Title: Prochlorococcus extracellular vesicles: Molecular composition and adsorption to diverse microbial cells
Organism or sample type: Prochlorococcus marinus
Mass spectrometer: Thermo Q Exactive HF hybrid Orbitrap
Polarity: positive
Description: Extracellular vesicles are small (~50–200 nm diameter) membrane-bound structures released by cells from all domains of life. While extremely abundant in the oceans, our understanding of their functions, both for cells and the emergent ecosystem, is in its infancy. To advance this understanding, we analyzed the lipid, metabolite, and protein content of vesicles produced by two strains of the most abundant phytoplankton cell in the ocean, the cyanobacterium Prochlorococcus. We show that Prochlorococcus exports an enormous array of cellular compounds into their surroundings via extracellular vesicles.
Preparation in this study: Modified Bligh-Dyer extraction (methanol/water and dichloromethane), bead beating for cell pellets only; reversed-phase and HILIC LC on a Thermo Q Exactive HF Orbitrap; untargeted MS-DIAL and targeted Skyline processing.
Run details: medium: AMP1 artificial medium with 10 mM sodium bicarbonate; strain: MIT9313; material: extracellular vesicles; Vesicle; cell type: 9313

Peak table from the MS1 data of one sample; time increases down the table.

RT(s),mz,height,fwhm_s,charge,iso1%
867,169.108,4.2e4,72,-,-
868,275.934,2.1e5,180,-,-
868,195.088,4.5e4,10,-,-
868,199.119,4.4e4,8,-,-
868,142.123,4.3e4,28,-,-
868,150.051,4.0e4,7,-,-
869,170.140,7.4e4,56,-,-
869,184.996,6.7e4,166,-,-
870,158.027,4.3e4,16,-,-
872,318.994,2.5e5,154,-,-
872,730.790,7.7e4,206,-,-
872,113.060,4.4e4,24,-,-
873,338.890,6.1e4,164,-,-
873,776.705,5.6e4,15,-,-
873,188.958,4.7e4,118,-,-
873,117.070,4.1e4,20,-,-
873,225.196,4.0e4,21,-,-
873,189.113,3.9e4,74,-,-
873,421.931,3.6e5,218,-,-
873,381.913,1.2e5,206,-,-
873,656.755,8.2e4,60,-,-
873,611.838,4.8e4,77,-,-
873,332.933,4.4e4,78,-,-
874,377.960,1.3e5,132,-,-
874,437.868,1.1e5,186,-,-
874,438.864,1.0e5,142,-,-
874,145.108,5.3e4,37,-,-
874,163.075,4.3e4,48,-,-
874,234.077,3.9e4,10,-,-
876,148.108,7.1e4,32,-,-
877,260.958,1.3e5,131,-,-
877,632.815,7.0e4,114,-,-
877,283.974,5.4e4,47,-,-
878,538.163,5.1e4,45,-,-
879,93.022,4.5e4,28,-,-
879,452.395,3.9e4,12,-,-
880,479.878,3.7e5,199,-,-
880,536.828,3.2e5,193,-,-
880,320.991,5.4e4,71,-,-
880,696.804,4.4e4,14,-,-
881,162.981,7.1e4,130,-,-
881,460.824,4.0e4,13,-,-
882,94.546,1.6e5,31,-,-
882,151.087,7.4e4,347,-,-
882,126.077,5.8e4,19,-,-
883,317.965,6.9e4,166,-,-
883,192.138,4.2e4,36,-,-
884,423.929,6.3e4,117,-,-
885,319.989,4.8e4,106,-,-
886,84.058,4.1e4,100,-,-
887,247.034,7.5e4,141,-,-
887,263.045,5.1e4,92,-,-
887,100.040,4.5e4,47,-,-
888,303.984,8.2e4,142,-,-
888,162.103,4.5e4,17,-,-
890,226.022,2.6e5,251,-,-
890,94.547,1.6e5,6,-,-
890,177.077,4.0e4,20,-,-
893,259.255,4.6e4,81,-,-
896,223.033,7.1e4,299,-,-
896,163.123,4.1e4,69,-,-
896,515.839,4.1e4,7,-,-
896,438.379,4.0e4,36,-,-
897,225.196,4.0e4,14,-,-
897,240.925,3.9e4,23,-,-
898,422.927,3.5e5,211,-,-
898,768.733,5.0e4,30,-,-
899,124.076,4.6e4,230,-,-
900,101.035,4.2e4,39,-,-
900,130.065,4.0e4,41,-,-
902,279.983,7.2e4,108,-,-
902,183.143,4.4e4,20,-,-
902,703.871,3.9e4,16,-,-
903,656.773,6.9e4,34,-,-
903,128.954,6.8e4,36,-,-
903,100.040,4.1e4,9,-,-
904,223.015,1.8e5,204,-,-
904,180.113,4.2e4,11,-,-
904,338.877,4.1e4,13,-,-
905,262.044,3.0e5,199,-,-
906,572.789,5.1e4,42,-,-
906,578.793,4.2e4,6,-,-
906,190.957,4.1e4,25,-,-
907,222.018,1.4e5,201,-,-
907,246.037,1.2e5,203,-,-
907,144.081,5.6e4,21,-,-
907,189.113,4.7e4,39,-,-
908,264.041,5.6e4,158,-,-
908,219.988,4.3e4,26,-,-
909,126.077,6.5e4,42,-,-
909,656.753,5.8e4,19,-,-
909,153.113,4.5e4,14,-,-
909,874.697,4.5e4,9,-,-
909,163.123,4.1e4,14,-,-
910,112.062,8.0e4,22,-,-
910,142.123,5.1e4,10,-,-
910,241.155,4.7e4,47,-,-
911,157.097,5.6e4,78,-,-
911,216.085,5.3e4,35,-,-
911,158.096,5.3e4,142,-,-
911,98.097,4.4e4,19,-,-
911,117.070,4.0e4,28,-,-
912,94.547,1.4e5,13,-,-
912,212.164,6.2e4,32,-,-
913,519.836,7.1e4,105,-,-
913,158.027,4.1e4,9,-,-
915,242.223,5.0e4,75,-,-
915,186.222,3.9e4,10,-,-
915,190.957,3.9e4,6,-,-
916,828.763,8.1e4,167,-,-
916,99.069,4.3e4,108,-,-
916,146.118,4.0e4,21,-,-
917,332.933,4.1e4,11,-,-
917,94.546,1.6e5,25,-,-
917,169.097,4.8e4,241,-,-
917,84.045,4.5e4,28,-,-
918,90.055,4.4e4,29,-,-
918,188.093,4.1e4,36,-,-
919,128.071,5.2e4,84,-,-
919,271.282,5.1e4,57,-,-
919,418.886,4.5e4,7,-,-
920,161.980,4.3e5,219,-,-
920,164.093,6.4e4,27,-,-
920,252.144,4.2e4,7,-,-
922,236.128,4.0e4,7,-,-
924,177.077,4.0e4,10,-,-
925,164.930,4.9e4,21,-,-
926,190.957,4.1e4,7,-,-
926,894.679,4.0e4,10,-,-
927,323.967,4.9e4,201,-,-
927,478.822,4.0e4,22,-,-
927,219.988,3.9e4,11,-,-
928,205.011,1.5e5,212,-,-
928,391.285,1.5e5,138,-,-
928,187.126,5.0e4,16,-,-
928,225.196,4.8e4,34,-,-
928,153.066,4.0e4,35,-,-
929,213.160,5.3e4,8,-,-
929,179.991,5.1e4,119,-,-
930,142.119,6.2e4,33,-,-
930,180.159,4.2e4,39,-,-
931,210.058,6.6e4,170,-,-
931,144.113,4.9e4,52,-,-
931,355.934,4.7e4,11,-,-
931,169.108,4.5e4,19,-,-
931,515.839,4.2e4,12,-,-
931,142.123,3.9e4,8,-,-
931,117.070,3.9e4,13,-,-
932,177.958,6.1e4,160,-,-
932,227.024,4.0e4,22,-,-
932,172.153,4.0e4,34,-,-
932,114.055,4.0e4,41,-,-
932,163.978,7.0e4,174,-,-
932,392.288,4.6e4,18,-,-
932,187.098,4.2e4,46,-,-
932,84.012,4.2e4,50,-,-
933,146.980,2.5e5,383,-,-
934,139.098,3.0e5,67,-,-
934,113.046,4.8e4,117,-,-
934,113.060,4.5e4,53,-,-
934,578.793,4.5e4,25,-,-
934,176.071,4.3e4,18,-,-
935,144.982,5.1e5,434,-,-
935,165.077,6.4e4,30,-,-
935,87.068,4.4e4,8,-,-
935,180.113,3.9e4,17,-,-
937,129.070,4.0e4,52,-,-
938,115.557,1.3e5,288,-,-
939,89.035,4.0e4,15,-,-
940,88.087,4.2e4,19,-,-
941,153.102,4.1e4,71,-,-
942,103.132,4.3e4,33,-,-
943,208.133,4.2e4,33,-,-
944,126.078,7.3e4,21,-,-
945,87.069,4.7e4,13,-,-
947,95.044,2.4e5,328,-,-
947,394.353,4.7e4,14,-,-
947,495.856,4.1e4,4,-,-
948,87.069,7.0e4,11,-,-
948,576.786,6.9e4,126,-,-
948,139.050,4.0e4,10,-,-
949,632.809,5.2e4,10,-,-
949,360.937,4.0e4,14,-,-
950,324.963,4.6e4,123,-,-
950,107.061,4.4e4,64,-,-
952,478.822,4.3e4,22,-,-
953,209.052,4.2e4,10,-,-
954,105.074,4.4e4,74,-,-
955,84.058,4.0e4,26,-,-
956,550.807,1.5e5,221,-,-
957,94.546,1.5e5,11,-,-
957,648.785,7.1e4,189,-,-
957,852.730,4.1e4,5,-,-
958,115.060,8.2e4,14,-,-
958,84.045,4.2e4,22,-,-
958,452.394,4.1e4,30,-,-
958,99.069,3.9e4,72,-,-
959,87.075,1.7e5,46,-,-
959,272.295,4.3e4,15,-,-
959,437.909,4.3e4,41,-,-
